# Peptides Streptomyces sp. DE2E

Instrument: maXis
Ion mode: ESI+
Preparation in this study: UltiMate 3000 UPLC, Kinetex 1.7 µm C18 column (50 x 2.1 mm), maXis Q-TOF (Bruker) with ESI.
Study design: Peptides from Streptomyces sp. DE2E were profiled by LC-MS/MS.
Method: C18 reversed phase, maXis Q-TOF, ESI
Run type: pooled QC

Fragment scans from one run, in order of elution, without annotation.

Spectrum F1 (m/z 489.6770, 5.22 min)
strong (>30%): 328.100 333.110 342.115
medium (5-30%): 268.097 314.085 319.096 343.120 388.105 489.679
weak (<5%): 334.108

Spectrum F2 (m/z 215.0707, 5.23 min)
strong (>30%): 162.089 184.109 212.104
medium (5-30%): 121.014 138.125 152.028 189.114 190.053 190.087 190.115

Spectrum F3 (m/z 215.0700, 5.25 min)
strong (>30%): 97.032 131.927 134.975 149.093 151.027 184.117 185.100 187.117 212.111 213.053

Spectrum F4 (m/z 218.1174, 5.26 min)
strong (>30%): 184.115 212.110
medium (5-30%): 131.073 162.083 185.113 188.001 190.094 201.079 213.085 213.112

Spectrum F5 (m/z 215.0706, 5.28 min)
strong (>30%): 119.052 121.016 137.017 157.087 184.115 187.120 212.112
medium (5-30%): 95.078 177.097 190.129

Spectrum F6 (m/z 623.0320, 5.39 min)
strong (>30%): 477.991 540.006 558.015 623.033
medium (5-30%): 331.956 393.971 413.978 415.973 455.988 475.996

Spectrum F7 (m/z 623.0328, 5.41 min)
strong (>30%): 475.992 477.990 540.005 558.017 623.032
medium (5-30%): 331.954 393.970 413.974 415.970 455.987

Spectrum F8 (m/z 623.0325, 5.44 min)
strong (>30%): 477.987 540.005 558.017 623.030
medium (5-30%): 331.954 393.970 413.976 415.972 455.986 475.995

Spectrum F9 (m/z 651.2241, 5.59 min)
strong (>30%): 336.124 337.109
medium (5-30%): 337.038 338.106
weak (<5%): 316.818

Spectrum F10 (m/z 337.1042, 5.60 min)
strong (>30%): 279.911 308.087
medium (5-30%): 174.105 271.087 291.046 308.021

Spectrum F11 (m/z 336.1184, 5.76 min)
strong (>30%): 336.120
medium (5-30%): 102.091 145.102 154.024 308.083 331.196

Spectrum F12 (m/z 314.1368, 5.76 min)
strong (>30%): 268.097
medium (5-30%): 212.113 269.099 286.114 287.117
weak (<5%): 258.070 286.050

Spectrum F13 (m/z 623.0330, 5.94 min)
strong (>30%): 477.990 540.008 558.016 623.034
medium (5-30%): 331.952 393.969 413.977 415.973 455.990 475.993

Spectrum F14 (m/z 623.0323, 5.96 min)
strong (>30%): 477.990 540.005 558.018 623.031
medium (5-30%): 331.956 393.967 413.978 415.966 455.985 475.992

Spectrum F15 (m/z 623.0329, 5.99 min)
strong (>30%): 477.990 540.006 558.018 623.028
medium (5-30%): 331.955 393.972 413.977 415.971 455.989 475.993

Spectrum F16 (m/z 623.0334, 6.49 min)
strong (>30%): 477.990 540.008 558.018 623.035
medium (5-30%): 331.955 393.970 413.982 455.990 475.990 541.010

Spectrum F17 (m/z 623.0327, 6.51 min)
strong (>30%): 477.987 540.007 558.017 623.032
medium (5-30%): 393.972 413.977 415.977 455.985 475.995 541.010

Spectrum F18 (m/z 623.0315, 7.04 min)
strong (>30%): 477.989 540.003 623.033
medium (5-30%): 331.950 393.971 415.968 455.984 475.992 541.007 558.017

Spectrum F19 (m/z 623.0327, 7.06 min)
strong (>30%): 477.989 540.005 558.016 623.032
medium (5-30%): 351.958 393.968 413.977 415.974 455.984 475.991

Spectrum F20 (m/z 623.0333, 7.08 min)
strong (>30%): 477.991 540.006 558.016 623.030
medium (5-30%): 331.955 393.972 413.975 415.973 455.985 475.992

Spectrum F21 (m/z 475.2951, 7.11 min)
strong (>30%): 251.045 307.108 363.169
medium (5-30%): 252.049 308.111 364.175
weak (<5%): 307.029

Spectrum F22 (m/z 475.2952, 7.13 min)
strong (>30%): 251.044 307.108 363.173
medium (5-30%): 252.052 307.062 308.111 363.125 364.174
weak (<5%): 250.935 308.052

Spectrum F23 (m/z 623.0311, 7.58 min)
strong (>30%): 477.992 540.004 558.013 623.032
medium (5-30%): 351.959 393.967 413.980 455.989 475.992 541.005

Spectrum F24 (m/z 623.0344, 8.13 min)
strong (>30%): 477.989 540.008 558.017 623.031
medium (5-30%): 331.955 393.969 413.983 415.967 455.978 475.997

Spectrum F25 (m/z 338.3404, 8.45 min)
strong (>30%): 95.086 97.102 100.074 107.087 109.102 111.080 114.091 121.101 135.116 149.135

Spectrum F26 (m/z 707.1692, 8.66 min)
strong (>30%): 707.166
medium (5-30%): 149.049 223.056 225.043 299.046 300.059 301.058 355.064 357.070 360.046

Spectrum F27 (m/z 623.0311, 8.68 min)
strong (>30%): 477.986 540.010 623.035
medium (5-30%): 289.944 393.968 413.978 415.972 455.985 475.992 558.016

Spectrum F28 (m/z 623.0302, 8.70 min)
strong (>30%): 477.988 540.005 558.016 623.033
medium (5-30%): 393.967 413.975 415.971 455.980 475.995 541.002

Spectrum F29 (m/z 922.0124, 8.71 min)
strong (>30%): 922.015
medium (5-30%): 284.813
weak (<5%): 233.203 242.057 282.289 282.827 398.674 677.971 702.899 920.084

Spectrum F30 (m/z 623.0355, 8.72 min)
strong (>30%): 393.971 475.995 477.991 540.008 558.011 623.034
medium (5-30%): 331.959 413.976 415.967 455.989

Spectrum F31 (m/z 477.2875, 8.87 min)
strong (>30%): 253.041 309.106
medium (5-30%): 147.117 177.011 254.024 254.048 271.051 310.108 327.112 365.174

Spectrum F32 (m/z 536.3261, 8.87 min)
strong (>30%): 253.040 309.102 365.167
medium (5-30%): 147.116 254.044 282.278 310.106 327.120 366.170 499.263

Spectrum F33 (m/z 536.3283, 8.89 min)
strong (>30%): 253.043 309.105 365.164
medium (5-30%): 254.049 282.280 310.107 363.788 366.169 421.203
weak (<5%): 299.303

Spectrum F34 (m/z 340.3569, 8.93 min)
strong (>30%): 340.358
medium (5-30%): 102.095 135.116 139.115 177.160 338.354
weak (<5%): 114.086 116.105 158.095 172.165

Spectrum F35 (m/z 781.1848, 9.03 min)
strong (>30%): 357.073 781.189
medium (5-30%): 223.057 285.025 299.063 300.060 302.067 356.067 357.044 359.027

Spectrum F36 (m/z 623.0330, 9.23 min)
strong (>30%): 455.988 477.985 540.005 558.025 623.030
medium (5-30%): 351.960 393.972 413.971 415.964 475.995

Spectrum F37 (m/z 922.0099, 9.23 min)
strong (>30%): 922.010
medium (5-30%): 121.104 190.894 191.178 193.094 295.148 305.143 333.090 433.322 447.334

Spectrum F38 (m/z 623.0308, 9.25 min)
strong (>30%): 540.009 558.014 623.030
medium (5-30%): 373.965 393.970 413.973 415.982 455.981 475.989 477.985

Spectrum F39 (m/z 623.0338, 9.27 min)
strong (>30%): 477.990 540.006 558.024 623.037
medium (5-30%): 351.955 393.971 413.978 415.970 455.984 475.999

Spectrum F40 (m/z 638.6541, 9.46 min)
strong (>30%): 310.309 327.334
medium (5-30%): 208.093 219.052 284.768 309.327 311.254 311.311 312.014 593.598

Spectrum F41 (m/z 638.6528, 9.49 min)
strong (>30%): 310.312 311.311 327.339
medium (5-30%): 111.085 124.092 309.329 311.269 327.280 328.339 593.607

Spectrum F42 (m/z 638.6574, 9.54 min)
strong (>30%): 309.325 310.307 327.337
medium (5-30%): 299.308 311.314 328.319
weak (<5%): 310.242 328.348 593.581 594.606

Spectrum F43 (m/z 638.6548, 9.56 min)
strong (>30%): 310.310 327.334
medium (5-30%): 309.323 311.308 327.253 328.286 593.576
weak (<5%): 180.869 309.289 310.166

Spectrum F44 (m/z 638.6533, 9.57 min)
strong (>30%): 310.309 311.311 327.334
medium (5-30%): 235.050 309.330 327.277 328.324 593.596 594.593
weak (<5%): 338.334

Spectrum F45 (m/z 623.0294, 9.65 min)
strong (>30%): 415.960 455.989 477.984 540.019 558.029 623.035
medium (5-30%): 125.991 292.922 457.977 475.991

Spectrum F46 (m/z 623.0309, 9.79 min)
strong (>30%): 393.976 477.992 539.971 540.006 557.982 558.019 623.035
medium (5-30%): 309.941 331.940 476.003

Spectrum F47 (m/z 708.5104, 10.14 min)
strong (>30%): 495.263 496.267 551.327 552.327 607.391 663.448
medium (5-30%): 439.173 439.206 608.393 664.453

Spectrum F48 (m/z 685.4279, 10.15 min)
strong (>30%): 685.430
weak (<5%): 156.021 175.119 179.066 191.068 229.038 271.143 300.004 367.111 457.235

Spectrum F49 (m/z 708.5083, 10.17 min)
strong (>30%): 495.263 551.324 552.328 607.388 608.389 663.452
medium (5-30%): 439.200 496.264 609.394 664.453

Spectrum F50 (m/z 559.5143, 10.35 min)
strong (>30%): 559.519
medium (5-30%): 101.045 161.022 174.060 184.987 186.994 209.085 259.146 262.011 436.093

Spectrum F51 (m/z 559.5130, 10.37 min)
strong (>30%): 559.509
weak (<5%): 158.961 195.107 203.075 204.059 204.991 208.965 213.012 315.043 355.042

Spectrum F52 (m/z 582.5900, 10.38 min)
strong (>30%): 282.277 283.281 299.304
medium (5-30%): 281.292 300.307
weak (<5%): 537.495 537.531

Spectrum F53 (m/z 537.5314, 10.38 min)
strong (>30%): 282.279
medium (5-30%): 281.291 283.285 299.303
weak (<5%): 315.184

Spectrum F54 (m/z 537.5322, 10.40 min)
strong (>30%): 282.278
medium (5-30%): 281.296 283.281 299.303

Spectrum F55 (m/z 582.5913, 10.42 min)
strong (>30%): 282.278 299.303
medium (5-30%): 281.293 283.283 300.305 537.528

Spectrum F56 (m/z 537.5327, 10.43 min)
strong (>30%): 282.276
medium (5-30%): 281.294 283.282 299.304

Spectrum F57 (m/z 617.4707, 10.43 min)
strong (>30%): 559.514 560.518
medium (5-30%): 147.005 296.970 379.022 553.209 560.446 561.517 615.538 615.589

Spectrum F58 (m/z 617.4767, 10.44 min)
strong (>30%): 559.518 560.517
medium (5-30%): 223.042 343.187 368.921 551.004 559.387 561.521 615.534 615.582

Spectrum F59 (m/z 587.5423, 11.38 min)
strong (>30%): 587.547
weak (<5%): 103.008 122.027 123.117 146.996 158.961 172.040 259.122 265.111 522.193

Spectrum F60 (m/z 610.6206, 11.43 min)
strong (>30%): 282.276 310.306 327.336
medium (5-30%): 282.229 283.277 299.305 300.310 309.326 311.304 565.569

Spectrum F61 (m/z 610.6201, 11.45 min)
strong (>30%): 282.278 299.304 310.308 311.309 327.340
medium (5-30%): 281.292 283.280 309.325 328.338 565.570

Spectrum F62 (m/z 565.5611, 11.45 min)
strong (>30%): 282.279 310.307
medium (5-30%): 226.951 281.293 283.274 299.305 309.326 311.307 312.317 327.335

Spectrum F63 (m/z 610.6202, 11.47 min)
strong (>30%): 282.276 299.306 310.309 327.333
medium (5-30%): 281.295 283.278 300.311 309.329 311.313 328.333

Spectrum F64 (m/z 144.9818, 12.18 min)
strong (>30%): 121.966 123.964
medium (5-30%): 100.114 104.039 131.960
weak (<5%): 103.955

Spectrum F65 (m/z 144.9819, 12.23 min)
strong (>30%): 121.966 123.964
medium (5-30%): 103.957 122.966 131.960 133.956

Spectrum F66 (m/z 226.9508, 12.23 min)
strong (>30%): 184.207
medium (5-30%): 114.124 126.097 133.966 142.159 157.057 168.152 189.124 213.115 225.100

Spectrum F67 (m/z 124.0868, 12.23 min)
strong (>30%): 124.086
medium (5-30%): 106.067 107.058 108.063 122.090

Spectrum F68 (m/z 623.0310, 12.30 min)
strong (>30%): 477.988 540.006 558.016 623.027
medium (5-30%): 331.955 393.970 413.978 455.979 475.997 541.001

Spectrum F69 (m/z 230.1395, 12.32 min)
strong (>30%): 107.062 124.086 230.141
medium (5-30%): 132.061 148.087 148.960 149.062 149.083 150.948 189.115

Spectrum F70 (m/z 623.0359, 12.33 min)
strong (>30%): 393.963 455.988 477.991 540.003 558.019 623.030
medium (5-30%): 331.952 413.972 415.970 475.989

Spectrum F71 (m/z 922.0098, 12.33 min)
strong (>30%): 922.010
medium (5-30%): 677.987
weak (<5%): 251.085 302.124 305.200 380.751 564.939 565.965 586.513 790.004

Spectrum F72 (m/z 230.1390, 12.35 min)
strong (>30%): 124.083 149.084 230.138
medium (5-30%): 107.058 107.097 118.967 125.092 148.088 150.956 189.113

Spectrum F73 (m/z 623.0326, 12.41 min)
strong (>30%): 477.991 540.008 558.015 623.031
medium (5-30%): 331.958 393.972 413.978 415.971 455.988 475.991

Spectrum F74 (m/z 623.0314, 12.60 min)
strong (>30%): 477.988 540.007 558.016 623.031
medium (5-30%): 331.955 393.970 413.974 415.974 455.988 475.992

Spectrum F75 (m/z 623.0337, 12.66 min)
strong (>30%): 477.989 540.006 558.017 623.031
medium (5-30%): 331.952 393.971 413.977 415.970 455.990 475.993

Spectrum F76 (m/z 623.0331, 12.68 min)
strong (>30%): 477.991 540.006 558.019 623.032
medium (5-30%): 331.954 393.971 413.978 415.971 455.987 475.994

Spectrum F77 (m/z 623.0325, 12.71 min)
strong (>30%): 477.990 540.008 558.018 623.032
medium (5-30%): 331.953 393.971 413.976 415.968 455.989 475.994

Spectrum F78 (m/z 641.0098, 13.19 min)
strong (>30%): 111.046 453.146 476.815 601.973 602.002

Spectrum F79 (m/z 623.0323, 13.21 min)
strong (>30%): 477.988 540.006 623.031
medium (5-30%): 331.955 393.971 413.980 455.985 475.993 541.009 558.017

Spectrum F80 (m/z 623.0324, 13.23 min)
strong (>30%): 477.988 540.007 558.018 623.032
medium (5-30%): 331.955 393.972 413.975 415.971 455.986 475.996

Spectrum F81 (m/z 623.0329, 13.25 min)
strong (>30%): 477.989 540.007 558.017 623.033
medium (5-30%): 393.971 413.978 415.973 455.990 475.996 541.011

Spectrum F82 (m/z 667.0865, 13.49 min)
strong (>30%): 622.031
medium (5-30%): 477.995 540.018 621.936 623.029
weak (<5%): 558.025

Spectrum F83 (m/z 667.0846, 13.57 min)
strong (>30%): 622.029
medium (5-30%): 477.978 540.000 558.010 621.941 622.972 623.035
weak (<5%): 415.958 624.028

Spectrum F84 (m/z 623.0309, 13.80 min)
strong (>30%): 477.989 540.005 558.017 623.032
medium (5-30%): 331.954 393.968 413.977 415.975 455.985 475.990
